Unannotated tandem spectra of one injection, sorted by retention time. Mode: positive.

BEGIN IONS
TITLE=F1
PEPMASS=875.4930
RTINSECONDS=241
287.0688 1
347.0927 1
429.1429 2
447.1472 6
448.1579 1
449.1287 1
491.1336 4
509.1471 5
713.4526 1
731.4557 3
813.5004 10
814.5069 7
815.4965 2
875.4995 100
END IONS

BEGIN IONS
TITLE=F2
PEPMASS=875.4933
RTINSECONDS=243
107.0883 3
285.0977 3
287.0744 4
347.0979 3
389.1084 2
447.1504 11
491.1358 6
509.1568 6
713.4522 2
731.4580 6
747.4439 2
813.4987 9
814.5103 9
875.5006 100
END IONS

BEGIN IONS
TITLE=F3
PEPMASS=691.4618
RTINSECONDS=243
85.0301 24
97.0268 13
99.0425 18
103.0386 42
108.0466 7
109.0245 9
127.0390 100
128.0420 12
145.0498 58
163.0618 33
187.0558 7
271.0814 7
289.0933 25
307.1033 18
END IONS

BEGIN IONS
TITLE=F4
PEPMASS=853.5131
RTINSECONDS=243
85.0286 30
99.0448 8
103.0386 56
127.0389 100
145.0502 47
163.0590 46
175.0929 7
187.0550 11
289.0922 22
307.0984 24
308.1151 8
311.1514 7
645.3674 7
673.4804 7
END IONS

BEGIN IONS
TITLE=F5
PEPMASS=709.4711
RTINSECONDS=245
83.0843 26
85.0293 32
127.0371 24
145.0490 21
163.0568 35
219.2120 17
255.1714 15
277.1479 25
325.1225 29
331.3377 16
349.3560 43
367.3530 100
368.3643 27
709.4760 40
END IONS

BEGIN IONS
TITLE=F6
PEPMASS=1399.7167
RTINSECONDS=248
108.0440 74
126.0553 37
185.1336 12
305.1890 12
323.2017 12
351.1943 18
369.2075 18
387.2179 36
512.2683 100
513.2701 36
554.2787 81
555.2900 20
572.2927 51
573.2939 16
END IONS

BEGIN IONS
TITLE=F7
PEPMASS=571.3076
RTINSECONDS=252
107.0854 13
108.0438 100
126.0559 16
131.0860 14
157.0993 14
159.1189 19
187.1462 13
322.2163 10
323.2008 14
369.2105 11
386.2391 10
393.1939 11
453.1962 18
512.2689 30
END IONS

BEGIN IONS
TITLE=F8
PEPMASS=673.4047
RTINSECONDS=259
173.1373 2
321.1852 7
322.1888 2
339.1937 13
340.1963 2
355.1808 4
357.2049 13
358.2008 4
373.1946 5
375.2150 2
655.3984 4
656.4163 2
657.4065 2
673.4107 100
END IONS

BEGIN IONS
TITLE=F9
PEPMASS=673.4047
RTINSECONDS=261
109.1002 1
199.1509 2
231.1747 1
253.1982 2
321.1843 13
325.2044 1
337.1801 1
339.1908 8
355.1872 3
357.1994 6
358.2202 2
373.1970 5
374.2025 2
673.4108 100
END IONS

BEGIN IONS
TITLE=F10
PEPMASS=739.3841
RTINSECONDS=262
129.0892 2
148.0384 3
510.3342 2
528.3438 3
532.2625 2
572.3472 2
600.3301 4
632.3550 4
635.3771 3
660.3556 19
661.3609 6
695.3976 16
696.4058 6
739.3884 100
END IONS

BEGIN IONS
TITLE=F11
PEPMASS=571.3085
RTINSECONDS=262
79.0526 24
105.0700 39
108.0429 100
119.0871 35
135.0804 19
157.0975 26
199.1523 22
211.1452 23
305.1894 27
333.1898 21
351.1980 36
371.2281 19
386.2393 46
512.2642 26
END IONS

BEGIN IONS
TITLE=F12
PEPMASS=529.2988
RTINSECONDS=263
108.0430 100
119.0481 29
119.0874 17
126.0549 18
137.0937 24
147.0349 19
169.0721 18
173.1342 17
179.1410 18
199.1432 17
295.1358 17
305.1881 31
311.2555 20
369.2136 30
END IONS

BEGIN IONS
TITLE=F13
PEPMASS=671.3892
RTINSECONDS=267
301.2124 3
321.1837 5
337.1792 7
339.1927 23
340.1994 4
347.1963 4
355.1903 17
356.1920 3
357.2058 13
371.1913 4
373.1949 3
375.2143 3
653.3834 3
671.3958 100
END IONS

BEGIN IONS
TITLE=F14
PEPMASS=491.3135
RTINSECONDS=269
109.1068 8
145.0989 9
157.0973 11
170.9558 8
173.1390 7
177.0520 20
178.0549 10
240.2401 8
246.0431 8
321.1833 37
338.1861 13
339.1870 37
375.2774 9
491.3160 100
END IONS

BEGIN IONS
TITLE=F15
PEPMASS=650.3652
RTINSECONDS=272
97.0662 7
121.0999 5
148.0356 6
171.1157 6
189.1257 6
198.1340 5
203.1071 5
271.2106 6
299.2000 7
315.2000 16
465.2963 6
543.3323 9
590.3563 12
650.3719 100
END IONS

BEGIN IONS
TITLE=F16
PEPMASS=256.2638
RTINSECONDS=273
81.0685 6
88.0735 5
102.0918 5
102.9501 4
110.0937 4
118.9491 7
121.1033 6
141.9164 3
152.9536 5
178.9446 5
186.1878 6
208.9303 5
256.2638 100
END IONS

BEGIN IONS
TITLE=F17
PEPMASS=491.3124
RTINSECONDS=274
155.0844 2
183.0567 2
199.0483 2
211.9686 2
256.1411 2
309.2278 2
313.2635 2
321.1879 15
322.1787 2
337.1730 3
339.1925 17
340.1981 7
391.1591 2
491.3159 100
END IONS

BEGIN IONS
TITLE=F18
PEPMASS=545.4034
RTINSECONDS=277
119.0872 3
135.1168 2
173.1216 2
196.9611 2
234.1798 1
241.0477 1
254.2228 2
345.2577 2
400.9575 1
492.4568 2
510.4774 1
528.3973 2
528.4885 2
545.4057 100
END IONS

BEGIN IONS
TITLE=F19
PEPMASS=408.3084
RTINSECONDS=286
81.0193 17
94.0274 12
95.0388 11
137.0801 7
175.9704 7
178.1194 31
192.1393 13
206.1515 19
221.1766 28
225.0885 7
248.1622 14
250.0702 10
250.1785 100
266.1751 22
END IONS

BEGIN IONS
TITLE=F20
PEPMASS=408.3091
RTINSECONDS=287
81.0197 23
108.0418 16
129.0683 11
136.0737 37
137.0835 16
150.0937 20
178.1233 12
192.1343 14
221.1765 28
250.1766 100
251.1826 28
266.1732 17
267.1703 16
406.2926 14
END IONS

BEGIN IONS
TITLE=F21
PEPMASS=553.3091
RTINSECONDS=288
105.0680 4
147.1174 5
175.0141 4
225.0378 7
251.0475 100
252.0523 20
307.1083 67
308.1071 7
363.1732 92
364.1738 10
419.2361 59
420.2355 13
475.3012 29
476.3089 8
END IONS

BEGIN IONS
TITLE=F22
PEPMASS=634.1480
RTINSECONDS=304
159.1261 2
185.1375 2
229.0532 2
265.8705 2
285.0097 2
300.0742 2
301.1561 2
319.1807 2
327.1654 2
357.0773 4
359.0607 4
435.0846 2
541.0330 2
634.1533 100
END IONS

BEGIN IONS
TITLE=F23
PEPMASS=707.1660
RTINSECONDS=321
73.0461 2
223.0632 1
225.0473 2
285.0289 1
287.0092 2
288.0121 1
299.0648 2
301.0651 1
356.0762 1
357.0690 2
358.0774 1
359.0730 1
375.0885 1
707.1728 100
END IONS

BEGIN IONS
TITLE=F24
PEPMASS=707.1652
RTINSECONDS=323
73.0449 2
81.0551 2
287.0028 3
301.0763 5
355.0687 3
359.1024 2
381.2988 2
393.2816 2
433.0792 3
449.1244 2
478.1900 3
521.2999 2
689.7272 2
707.1726 100
END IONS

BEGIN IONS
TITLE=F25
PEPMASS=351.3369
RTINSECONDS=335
99.0556 15
109.1020 5
118.0697 5
118.9817 6
169.1007 5
177.8992 5
187.0137 5
241.9674 4
248.1492 5
295.0989 5
296.3359 10
335.2610 8
349.3188 5
351.3389 100
END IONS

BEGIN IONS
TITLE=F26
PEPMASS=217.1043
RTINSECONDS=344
80.9489 11
110.9133 5
116.9735 15
217.1061 100
END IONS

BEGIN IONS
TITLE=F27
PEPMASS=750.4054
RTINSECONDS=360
331.1458 3
653.3230 3
693.3543 11
694.3601 6
695.3555 4
709.3861 100
710.3872 36
711.3842 31
END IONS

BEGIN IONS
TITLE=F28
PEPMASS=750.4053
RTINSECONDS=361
147.1166 4
331.1479 4
387.2068 4
487.1835 4
693.3548 16
694.3575 7
695.3538 7
709.3829 100
710.3865 40
711.3855 31
712.3895 5
END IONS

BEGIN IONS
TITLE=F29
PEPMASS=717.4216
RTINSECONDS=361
151.1124 7
193.1561 6
228.1455 4
441.2166 18
442.2242 5
497.2836 100
498.2817 31
717.4311 47
END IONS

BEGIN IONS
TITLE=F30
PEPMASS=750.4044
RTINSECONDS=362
147.1140 3
331.1468 4
693.3519 15
694.3546 6
695.3493 4
709.3843 100
710.3863 39
711.3839 35
712.3821 5
END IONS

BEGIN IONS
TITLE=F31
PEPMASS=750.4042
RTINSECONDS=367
693.3519 15
694.3574 5
695.3501 5
709.3839 100
710.3871 37
711.3884 29
END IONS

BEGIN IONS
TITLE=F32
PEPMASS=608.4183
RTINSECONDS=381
80.9477 1
107.9680 5
162.9954 1
184.8786 2
186.8801 1
195.0700 1
310.3082 1
324.2861 3
472.3615 2
478.0056 2
509.2801 1
523.2369 1
599.9763 1
608.4230 100
END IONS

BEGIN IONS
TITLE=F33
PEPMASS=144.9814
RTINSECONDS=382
80.9390 4
98.9467 11
108.9514 4
116.0592 4
121.9660 100
123.9612 5
131.9588 19
END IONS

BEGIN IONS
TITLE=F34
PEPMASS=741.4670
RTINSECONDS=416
90.9785 9
307.1104 13
383.1416 28
439.2061 33
440.2102 10
495.2672 72
496.2672 12
551.3324 40
552.3295 13
607.3911 38
608.4044 18
663.4551 100
664.4536 26
685.4291 16
END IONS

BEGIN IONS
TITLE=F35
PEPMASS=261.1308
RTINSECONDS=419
74.9364 5
81.0185 6
110.9575 6
116.9709 6
128.0606 5
133.0649 7
149.0938 6
154.9479 6
170.9931 22
212.8905 8
219.1528 6
228.8902 9
233.9082 6
261.1320 100
END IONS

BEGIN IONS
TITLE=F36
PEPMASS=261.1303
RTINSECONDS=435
74.9332 4
92.9460 10
105.0331 6
107.0832 4
118.0916 7
133.9902 7
147.0813 4
159.0897 7
192.8672 5
194.0124 6
215.8884 6
238.8787 5
242.0775 4
261.1305 100
END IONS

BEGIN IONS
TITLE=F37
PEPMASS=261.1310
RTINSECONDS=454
74.9366 5
83.0841 5
91.0497 4
103.0516 5
121.0643 4
131.0872 6
132.9931 5
134.0723 6
148.0723 5
152.9810 4
170.9957 12
194.0074 7
206.1268 4
261.1293 100
END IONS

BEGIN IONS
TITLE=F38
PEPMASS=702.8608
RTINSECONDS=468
90.9762 32
158.9644 44
226.9516 100
294.9398 6
362.9269 33
430.9154 29
498.9033 3
END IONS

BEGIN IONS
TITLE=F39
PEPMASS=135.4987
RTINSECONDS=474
71.9382 15
72.9338 79
73.9442 16
76.9963 16
86.0039 33
86.9755 17
86.9910 45
90.9463 90
95.0094 75
95.9991 100
100.9392 42
104.0119 63
107.0011 20
125.0102 15
END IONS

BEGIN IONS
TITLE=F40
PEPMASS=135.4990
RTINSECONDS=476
72.9378 25
77.9834 16
81.0315 10
86.0010 24
86.9927 97
88.9101 17
90.9457 25
95.0083 95
95.9976 100
100.9434 11
104.0132 62
108.9585 24
116.9126 14
123.9942 11
END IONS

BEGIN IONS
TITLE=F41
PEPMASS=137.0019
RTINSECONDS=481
76.9976 16
77.9875 13
86.0031 24
86.9700 3
86.9930 67
95.0084 100
95.9981 63
97.0027 10
102.9533 4
104.0140 49
107.0018 5
116.0047 10
116.9945 3
125.0134 8
END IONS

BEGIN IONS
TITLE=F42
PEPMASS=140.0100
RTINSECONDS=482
78.9988 35
80.9902 34
88.9918 23
90.9879 31
97.0076 74
97.9961 17
99.0051 100
117.0108 32
119.0221 18
124.9641 81
125.0014 20
125.9725 30
127.9479 29
132.0770 18
END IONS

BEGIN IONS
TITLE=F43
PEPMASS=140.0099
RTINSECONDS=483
78.9975 24
80.9946 27
88.9959 12
90.9864 12
96.0045 12
97.0076 97
99.0021 100
101.9951 18
112.9578 11
117.0126 27
119.0135 18
122.9728 23
124.9640 40
125.9743 27
END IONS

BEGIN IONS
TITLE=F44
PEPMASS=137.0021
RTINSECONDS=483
77.9874 26
78.9942 5
86.0026 34
86.9919 58
87.9979 6
95.0088 100
95.9995 47
97.0033 9
102.9503 5
104.0137 31
107.0005 5
108.0114 5
116.0051 27
125.0093 5
END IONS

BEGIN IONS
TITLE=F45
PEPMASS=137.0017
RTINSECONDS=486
74.0126 3
77.9864 27
86.0022 23
86.9921 66
87.9258 5
87.9994 6
95.0092 100
95.9981 65
99.0056 10
104.0141 29
105.0134 4
109.9884 6
116.0043 4
END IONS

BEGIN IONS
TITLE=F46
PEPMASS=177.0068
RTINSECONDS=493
86.0021 28
86.9999 27
95.0094 100
96.0067 46
97.0028 14
104.0136 54
105.0118 13
109.9892 6
116.0046 25
117.0036 25
118.0006 9
125.0115 14
126.0064 9
147.0043 9
END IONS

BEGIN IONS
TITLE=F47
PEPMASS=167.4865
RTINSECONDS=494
78.0111 23
79.0057 41
90.9474 34
100.0009 85
101.9992 53
108.0160 38
109.0057 53
123.9924 23
134.9201 30
134.9556 100
138.0195 34
150.9507 23
152.9320 39
152.9681 51
END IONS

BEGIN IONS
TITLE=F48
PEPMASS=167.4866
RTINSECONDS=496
79.0194 25
90.9474 39
92.9929 25
99.9987 50
101.9991 81
108.0178 48
109.0070 30
116.9096 36
125.9604 24
134.9179 34
134.9561 100
150.9516 30
152.9675 76
155.9567 27
END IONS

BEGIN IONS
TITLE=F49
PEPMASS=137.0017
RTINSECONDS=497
76.9973 10
77.9867 46
85.9995 35
86.9931 53
87.9265 8
95.0082 100
95.9977 89
97.0039 23
104.0132 64
106.9983 9
112.9022 7
116.0059 11
116.9958 14
125.0103 6
END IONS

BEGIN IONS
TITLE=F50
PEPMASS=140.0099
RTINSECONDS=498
70.9383 13
78.9597 19
78.9955 60
86.0002 17
96.0078 25
97.0095 100
99.0020 57
101.0021 18
108.9906 33
124.8937 17
124.9173 16
124.9662 40
125.0052 13
131.9937 21
END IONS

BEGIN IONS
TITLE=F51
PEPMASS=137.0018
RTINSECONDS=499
77.9858 18
78.9940 6
79.0184 5
86.0040 34
86.9907 49
89.0551 5
95.0090 100
95.9986 51
97.0027 11
99.0035 6
104.0139 27
107.0002 10
116.0273 8
125.0118 18
END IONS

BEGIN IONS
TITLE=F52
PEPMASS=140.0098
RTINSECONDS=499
76.9619 8
78.9955 40
80.9805 12
97.0054 85
98.9815 13
99.0034 100
106.9611 8
108.9953 11
110.0051 8
110.9981 10
121.9739 12
124.9646 12
125.0007 8
125.9721 13
END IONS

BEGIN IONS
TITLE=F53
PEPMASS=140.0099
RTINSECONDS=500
78.9947 20
80.9922 32
88.9518 14
88.9939 13
96.9556 12
96.9904 26
97.0081 100
99.0025 64
106.9522 10
106.9918 22
109.0013 16
115.0167 17
124.9634 12
124.9869 12
END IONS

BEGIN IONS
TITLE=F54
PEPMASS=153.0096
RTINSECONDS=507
72.9369 13
78.9962 20
79.0204 11
87.9063 9
88.9929 13
90.9452 13
97.0069 100
101.0128 12
104.9960 21
108.9577 8
110.0190 29
123.0073 16
140.9808 19
141.0157 30
END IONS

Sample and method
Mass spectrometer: Maxis II HD Bruker q-TOF
Preparation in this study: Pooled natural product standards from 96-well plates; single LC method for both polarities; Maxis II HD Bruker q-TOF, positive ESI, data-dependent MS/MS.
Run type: standard
Title: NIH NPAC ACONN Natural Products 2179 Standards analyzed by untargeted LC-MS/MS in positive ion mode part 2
